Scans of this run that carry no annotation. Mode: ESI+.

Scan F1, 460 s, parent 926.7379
926.728 100
891.742 8
891.699 35
888.812 2
873.696 60
833.646 2
832.672 2
617.439 3
613.488 6
613.460 3
611.478 2
599.502 3
573.493 3
543.414 3

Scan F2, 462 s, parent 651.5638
651.564 100
339.280 4
337.283 6
81.069 1
59.064 27

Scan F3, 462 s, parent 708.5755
708.575 100
667.233 6
663.463 31
607.404 7
607.381 8
575.503 68
551.327 5
495.278 8
495.245 3
439.196 3
435.317 19
411.328 2
411.311 10
409.293 5

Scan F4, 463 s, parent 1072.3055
1072.305 100
1037.274 12
813.667 5
665.464 5
664.464 6
664.444 3
503.108 5
445.118 12
429.095 11
371.105 13
355.072 12
341.023 5
281.050 4
184.072 7

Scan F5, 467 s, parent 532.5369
532.530 100
515.413 95
413.293 2
347.223 2
333.300 6
329.215 38
161.028 2
151.097 42
143.016 27
133.087 3
115.022 2
89.061 7
89.006 2
55.021 3

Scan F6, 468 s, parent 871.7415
871.736 18
813.684 100
184.074 14

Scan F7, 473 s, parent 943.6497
943.654 100
926.734 22
926.705 18
925.714 17
908.714 16
908.687 50
890.726 17
890.669 18
883.627 14
799.513 38
646.472 15
576.508 18
575.507 16
219.175 72

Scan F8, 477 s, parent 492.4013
475.298 92
419.239 32
369.024 22
363.175 54
307.106 10
251.059 4
175.109 3
102.129 100
60.083 5

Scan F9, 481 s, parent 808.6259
806.107 3
749.617 34
749.509 8
748.612 3
703.585 4
667.602 100
625.631 10
625.500 6
603.541 3
579.517 5
417.335 9
337.271 3
184.072 23
88.113 15

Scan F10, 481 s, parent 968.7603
968.746 100
951.729 3
950.730 3
933.706 12
915.744 3
915.707 8
695.493 2
677.486 2
677.460 2
653.476 3
601.513 2
599.509 2
577.512 3
575.500 14

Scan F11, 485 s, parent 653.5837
618.564 100
369.362 33
88.113 22
59.062 77

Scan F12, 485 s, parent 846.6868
846.680 100
811.652 2
787.565 3
759.573 2
684.657 35
684.634 11
666.637 23
648.630 3
603.533 5
573.403 7
549.425 3
547.412 3
547.384 4
184.075 2

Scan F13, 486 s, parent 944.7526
944.748 100
927.723 3
927.691 3
909.717 20
891.710 14
884.662 4
653.480 4
629.480 3
627.462 4
601.526 5
599.503 4
577.535 4
575.505 11
551.497 3

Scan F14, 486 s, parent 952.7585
952.754 100
935.714 4
935.627 4
917.724 34
899.713 45
661.485 6
637.483 4
635.464 4
623.496 2
615.499 2
601.519 14
599.500 4
575.503 29
220.179 2

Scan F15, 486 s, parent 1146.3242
1146.328 100
1111.291 13
1086.647 6
835.158 2
755.620 2
503.104 1
445.122 9
429.087 11
415.039 2
371.101 11
355.069 12
341.018 2
297.080 2
281.055 3

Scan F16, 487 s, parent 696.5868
696.591 100
679.564 5
661.577 4
661.548 6
603.543 9
577.516 11
423.310 6
398.378 3
397.299 2
369.353 47
367.329 3
339.284 2
293.207 2
233.225 2

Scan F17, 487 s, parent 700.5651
700.567 100
683.597 9
668.475 2
665.574 2
384.371 2
371.366 7
370.354 8
369.354 19
332.222 29
331.189 2
314.216 3
221.229 2
198.128 2
147.120 2

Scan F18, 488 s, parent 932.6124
932.608 100
915.719 29
897.780 22
897.735 30
879.776 24
879.736 87
876.577 25
876.549 82
851.705 14
820.497 34
311.202 32
255.137 39
219.174 61
199.074 17

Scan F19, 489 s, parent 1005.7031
1005.707 100
988.681 9
952.745 5
932.610 46
876.549 21
820.491 11
764.424 4
602.325 1
423.327 4
367.262 4
311.201 21
255.137 14
219.174 16
199.075 3

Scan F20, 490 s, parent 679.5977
679.590 100
662.451 6
397.344 3
383.343 7
383.326 19
370.352 11
369.344 4
311.225 3
88.113 4
59.062 16

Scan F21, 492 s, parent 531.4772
475.411 87
419.347 100
345.216 9
219.164 10
205.117 9
167.071 11
163.113 12
149.058 59
119.094 4
107.049 40
57.070 2

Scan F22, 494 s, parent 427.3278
427.328 100
424.341 2
418.326 23
264.268 9
250.255 4
185.118 2
184.065 2
162.948 16
136.932 2

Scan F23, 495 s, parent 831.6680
824.666 18
822.722 9
815.722 31
815.696 29
797.693 39
796.631 9
738.617 17
669.661 46
669.626 8
651.639 29
185.073 16
184.074 100
124.998 8
59.062 18

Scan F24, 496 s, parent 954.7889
919.739 62
913.681 7
901.728 100
861.692 9
821.660 13
771.614 7
663.500 19
662.474 7
645.496 8
639.503 14
601.518 9
577.516 26
576.510 14
575.505 48

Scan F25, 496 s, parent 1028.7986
1028.784 100
1011.790 2
993.784 7
993.754 15
975.738 17
975.708 6
954.689 2
840.696 2
839.684 4
713.525 4
663.502 4
651.532 8
603.528 5
577.526 3

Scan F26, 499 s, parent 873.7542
873.751 26
815.699 100
184.073 14

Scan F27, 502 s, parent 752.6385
752.638 100
735.581 3
717.606 3
699.616 2
699.592 5
577.517 22
479.373 36
453.359 18
399.390 6
398.382 7
397.385 4
383.366 6
383.219 3
369.351 14

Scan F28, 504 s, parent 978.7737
978.766 100
961.739 2
943.740 16
925.728 16
819.616 1
805.632 3
793.626 1
663.498 3
661.480 4
649.520 1
625.519 2
615.495 3
601.518 11
599.501 2

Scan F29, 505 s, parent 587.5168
587.510 100
398.392 6
397.390 7
59.062 30

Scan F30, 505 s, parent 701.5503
701.556 100
683.547 5
370.350 6
369.351 64
333.204 24
332.224 2
315.198 10
273.252 2
243.213 3
225.167 2
201.097 2
161.133 2
147.119 3
135.117 2

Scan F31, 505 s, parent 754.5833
754.590 88
737.551 7
719.540 39
401.324 3
369.352 100
367.332 2
351.202 7
333.191 2
287.272 2
257.229 2
243.211 3
161.131 3
147.116 3
135.116 2

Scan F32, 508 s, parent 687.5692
687.568 83
670.615 2
669.553 8
606.609 4
517.486 3
369.350 100
367.333 3
319.224 10
301.215 5
264.267 3
259.237 3
243.211 5
161.132 3
147.116 2

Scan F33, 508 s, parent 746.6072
746.603 93
728.589 3
711.570 14
693.557 5
448.340 3
430.339 9
369.352 100
343.227 6
325.220 7
273.255 2
243.210 2
189.165 2
161.131 4
135.116 3

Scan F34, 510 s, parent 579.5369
579.538 100
458.988 5
284.328 4
284.304 1
284.289 2
165.090 2
85.105 1

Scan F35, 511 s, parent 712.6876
712.681 54
694.672 9
694.563 22
579.530 12
439.340 8
369.349 100
344.250 7
343.247 14
327.213 7
325.222 4
189.167 5
175.143 4
161.135 7
147.116 6

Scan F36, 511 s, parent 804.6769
804.676 100
787.637 20
579.531 2
577.522 6
531.401 14
505.388 12
503.379 2
414.269 11
413.267 9
375.186 4
369.352 3
358.174 2
357.177 3
100.114 3

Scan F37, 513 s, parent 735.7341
735.732 100
700.556 2
648.625 14
630.686 2
630.631 9
630.609 11
382.358 4
381.350 4
370.357 7
369.348 12
367.237 2
264.268 4
184.072 3
88.113 25

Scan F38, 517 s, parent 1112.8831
1112.884 26
1095.778 6
1095.728 19
1095.674 5
808.588 5
722.606 61
705.584 38
687.573 25
669.567 6
391.282 4
369.353 100
337.238 12
319.230 13
301.214 9

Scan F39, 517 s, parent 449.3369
449.336 100
406.982 6
59.063 75

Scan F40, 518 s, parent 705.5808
705.573 100
688.580 2
370.357 2
369.351 80
337.237 24
319.229 5
259.242 2
243.210 3
215.183 3
175.145 2
161.133 3
151.111 2
147.116 3
135.118 2

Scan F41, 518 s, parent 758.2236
758.220 100
741.194 1
503.107 12
475.020 1
429.088 8
415.039 5
359.025 1
355.069 5
341.019 5
299.062 2
281.052 12
221.084 3
207.031 1
184.072 4

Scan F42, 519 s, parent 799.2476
799.244 100
781.531 3
765.511 3
741.542 3
680.920 2
392.304 9
392.285 32
391.284 55
280.160 3
279.159 6
167.033 8
150.025 3
149.022 13
59.062 9

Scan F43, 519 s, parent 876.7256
876.720 100
859.706 11
859.522 2
841.715 2
841.683 2
631.491 16
605.476 24
603.460 28
595.469 2
577.445 9
549.483 23
523.468 1
293.211 8
184.073 1

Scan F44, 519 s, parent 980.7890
980.783 100
963.742 3
963.701 3
945.750 15
927.744 19
683.524 2
665.508 4
663.499 6
661.478 2
647.490 2
603.532 18
602.526 3
601.519 5
463.335 2

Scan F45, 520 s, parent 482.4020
482.400 83
465.468 6
465.389 10
465.366 13
283.175 100
133.082 25
102.131 3
89.062 13
88.112 3

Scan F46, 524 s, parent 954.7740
954.770 100
937.733 5
919.741 19
901.726 10
767.613 2
663.498 5
657.505 2
639.495 5
637.480 4
603.533 4
601.519 10
577.515 8
576.506 3
575.502 9

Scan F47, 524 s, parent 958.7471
958.735 100
941.711 1
923.710 41
905.758 2
643.475 2
623.502 14
621.488 7
619.472 5
597.486 5
595.472 1
339.287 1
337.273 3
283.206 2
267.212 1

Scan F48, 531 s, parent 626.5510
626.553 26
609.534 10
369.352 100
259.240 3
241.178 11
161.133 4
135.120 3

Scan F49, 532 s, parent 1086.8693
989.769 4
989.729 10
696.590 60
679.560 33
391.291 6
369.352 100
311.223 18
293.211 10
257.234 2

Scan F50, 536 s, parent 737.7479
737.749 100
720.604 1
720.563 1
702.610 1
702.584 2
650.643 9
632.631 24
614.625 2
384.370 6
383.367 5
264.269 4
88.113 35

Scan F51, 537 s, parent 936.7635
936.758 90
919.728 3
918.751 2
901.729 100
883.716 2
645.486 7
621.487 9
619.471 3
601.520 21
599.503 34
575.502 17
573.489 9
285.221 2

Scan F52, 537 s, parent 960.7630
960.761 100
943.738 4
925.728 92
645.488 6
625.518 14
623.503 28
621.487 14
599.504 22
339.292 2
337.274 5
285.221 3

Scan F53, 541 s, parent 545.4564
545.456 100
527.546 2
527.527 5
527.455 4
489.397 3
293.170 3
275.166 14
247.169 4
237.119 1
233.151 1
219.103 9
205.156 1
191.104 1
177.090 1

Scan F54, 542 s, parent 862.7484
862.741 54
827.710 100
809.702 7
599.501 7
573.486 13
571.471 16
549.487 22
545.455 5
261.221 8
243.211 2

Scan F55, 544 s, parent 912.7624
912.759 68
895.724 7
877.725 100
859.714 2
621.487 11
615.490 3
601.516 5
597.488 7
595.468 4
577.513 3
575.502 60
573.490 4
549.486 5
285.221 3

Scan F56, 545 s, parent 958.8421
958.833 100
941.718 12
923.764 8
905.756 4
667.529 3
641.512 2
637.480 3
629.545 2
623.502 3
605.543 2
603.531 2
599.503 2
577.518 4
88.113 10

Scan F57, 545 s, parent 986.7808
986.778 100
969.753 2
968.764 1
951.741 65
669.483 3
651.534 2
649.518 17
647.503 5
645.484 1
625.517 47
623.506 8
621.491 1
339.289 5
309.222 2

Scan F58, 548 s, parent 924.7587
924.755 100
907.722 4
889.723 71
633.495 2
621.485 3
609.490 3
603.533 3
601.506 2
589.515 10
587.505 6
575.501 9
563.502 27
309.219 3
297.219 2

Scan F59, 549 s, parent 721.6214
721.614 100
704.564 4
686.596 3
686.560 2
580.541 3
395.363 2
383.356 2
382.353 3
381.348 2
370.354 22
369.352 17
335.218 3
317.209 2
59.063 6

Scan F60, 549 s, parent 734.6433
734.641 100
717.522 3
716.629 6
699.592 4
671.572 2
603.529 3
383.366 2
372.357 3
371.362 3
370.354 4
369.352 30
303.235 2
184.077 2
88.113 9

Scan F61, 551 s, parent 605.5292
605.526 100
587.452 7
563.477 3
397.309 3
369.353 47
367.333 3
343.270 3
315.233 2
257.233 2
251.197 3
245.212 2
237.188 5
161.135 6
135.118 4

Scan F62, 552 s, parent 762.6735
762.672 100
760.239 1
760.170 1
744.629 1
680.611 1
577.510 3
369.352 3
303.229 1
219.176 1
186.072 1
185.072 1
184.073 18
102.128 1
74.098 16

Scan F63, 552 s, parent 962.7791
962.779 96
945.750 8
944.768 2
927.743 100
647.501 5
645.486 9
627.534 4
625.519 18
623.505 10
621.489 2
601.519 56
339.290 5
309.222 4
285.221 2

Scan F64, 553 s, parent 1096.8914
1096.888 24
706.613 34
688.600 3
671.575 56
391.284 11
369.351 100
367.336 9
303.232 8

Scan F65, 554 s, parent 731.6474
696.580 30
671.572 3
370.355 100
369.352 92
367.337 2
328.238 3
327.234 4
287.277 2
259.241 2
243.211 3
175.148 2
161.133 5
147.118 4
135.118 2

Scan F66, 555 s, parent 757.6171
757.616 100
739.616 6
697.588 20
696.572 1
671.566 1
370.366 1
369.351 4
356.258 3
355.253 3
338.245 5
337.240 6
184.073 1
100.114 3
69.046 8

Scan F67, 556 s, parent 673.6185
638.615 7
371.359 64
370.355 100
369.351 47
368.340 5
367.336 3
305.238 4
304.235 8
303.232 7
259.242 3
162.135 3
161.132 4
147.116 4
135.117 3

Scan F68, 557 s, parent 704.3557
687.577 49
669.564 3
383.333 9
371.352 3
370.351 9
369.352 100
319.226 26
301.214 6
287.272 4
259.241 3
255.209 3
247.243 5
161.134 6
147.118 3

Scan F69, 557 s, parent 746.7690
744.382 4
687.571 2
686.606 3
680.620 5
680.591 2
385.378 10
384.365 7
383.366 4
370.366 4
369.348 3
184.072 5
102.128 4
89.117 12
88.114 100

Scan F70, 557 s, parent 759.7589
759.760 65
742.699 2
724.617 2
699.621 2
699.554 4
697.581 4
672.593 2
524.283 4
369.352 3
185.076 5
184.074 27
102.129 100
86.097 2
71.063 3

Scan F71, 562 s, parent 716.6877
716.691 100
699.622 5
699.572 12
412.370 10
411.352 2
397.382 8
383.365 6
381.351 5
370.358 4
369.353 15
367.335 5
319.227 3
175.149 3
59.063 13

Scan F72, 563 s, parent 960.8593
943.742 100
925.784 25
925.727 9
907.771 9
661.483 14
660.529 9
639.493 15
631.565 10
625.515 15
623.505 16
605.550 9
601.515 21
369.352 10
88.114 45

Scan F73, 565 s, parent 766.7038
766.695 100
764.269 1
764.200 1
749.610 1
749.490 1
749.336 1
748.694 1
731.581 1
681.623 1
397.386 1
369.346 2
103.132 2
102.129 14
88.113 8

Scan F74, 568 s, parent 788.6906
788.689 100
786.151 1
771.631 1
603.561 1
603.532 1
601.519 1
599.508 1
575.507 2
515.408 2
491.409 2
489.391 1
184.073 3
102.129 24
60.083 1

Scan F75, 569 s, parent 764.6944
764.689 100
762.214 1
579.531 2
369.351 1
102.128 30

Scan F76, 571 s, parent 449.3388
449.338 84
102.130 7
59.064 100

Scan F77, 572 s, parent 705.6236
688.574 86
370.355 100
369.353 78
320.233 13
319.227 16
302.220 3
301.215 4
243.209 2
233.222 2
189.165 3
175.149 2
161.134 3
147.117 3
135.116 2

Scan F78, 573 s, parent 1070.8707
1070.867 97
983.877 6
969.838 4
740.598 3
739.600 7
680.615 4
680.593 11
680.474 4
663.572 100
663.448 20
607.378 4
369.351 44
295.227 42
277.215 7

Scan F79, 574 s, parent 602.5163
566.540 16
483.388 11
483.365 7
88.113 100

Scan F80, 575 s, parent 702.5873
702.586 73
667.645 15
667.515 7
661.549 100
400.406 7
399.394 22
398.387 13
384.368 38
383.364 40
370.356 5
369.349 23
320.225 7
319.226 12
303.236 26

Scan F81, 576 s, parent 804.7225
804.721 100
787.635 2
745.485 2
744.538 1
717.585 1
621.490 5
612.896 1
500.697 2
414.261 6
414.183 1
413.265 11
369.359 1
184.074 1
88.112 18

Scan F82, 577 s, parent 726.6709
726.666 100
709.577 4
537.489 3
537.461 3
509.462 9
495.445 5
481.424 16
467.416 3
453.395 14
399.382 5
397.389 3
370.354 3
369.347 4
88.114 15

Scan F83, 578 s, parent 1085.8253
1012.763 11
799.509 100
798.510 13
743.454 13
742.433 11
688.395 8
686.367 9
632.317 9
564.348 18
524.270 10
362.175 14
219.174 44
217.159 7
184.071 10

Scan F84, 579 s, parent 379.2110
319.209 6
276.969 16
258.962 45
257.001 20
256.964 15
233.001 14
232.969 5
214.955 100
149.024 35

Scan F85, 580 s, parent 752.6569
735.624 4
679.563 44
623.502 100
567.437 43
511.378 17
353.211 32
297.148 27
255.140 6
241.086 22
199.075 6
88.113 11

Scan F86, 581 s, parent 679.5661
679.573 34
662.681 8
662.452 7
623.500 100
577.337 5
567.469 5
567.438 39
511.380 17
397.350 10
353.212 30
297.148 29
255.135 14
241.085 34
199.076 14

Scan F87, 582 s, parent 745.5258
745.531 100
743.252 1
743.140 2
709.603 2
709.560 49
709.537 37
630.547 2
370.354 3
369.343 2
341.210 11
59.062 2

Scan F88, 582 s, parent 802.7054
802.703 100
785.667 2
784.798 2
784.753 16
577.521 3
547.469 1
529.426 3
520.510 7
505.422 2
502.496 1
481.417 3
264.271 4
184.074 3
88.113 10

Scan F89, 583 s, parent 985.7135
985.709 100
968.787 1
963.724 1
950.831 1
925.749 2
925.508 1
677.468 2

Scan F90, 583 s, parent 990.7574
990.761 100
985.701 3
973.783 25
973.703 3
955.917 3
955.803 7
671.475 4
669.485 2
645.525 2
645.496 7
631.565 4
629.562 4
627.541 4
603.545 3

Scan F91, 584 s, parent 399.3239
399.321 100
382.224 16
381.318 57
356.992 11
339.000 7
338.969 86
299.157 32
296.290 7
274.962 7
256.970 10
256.955 10
199.076 6
175.112 5
102.120 4

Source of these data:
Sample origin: Rattus norvegicus
Time: 52 weeks of diet
Genotype: low capacity runner
Treatment: ad libitum feeding
Material: plasma
Feeding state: Fast
Method: reversed phase LC-QTOF
Study: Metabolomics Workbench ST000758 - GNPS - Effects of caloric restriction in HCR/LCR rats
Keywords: Metabolomics Workbench, ST000758, MS analysis
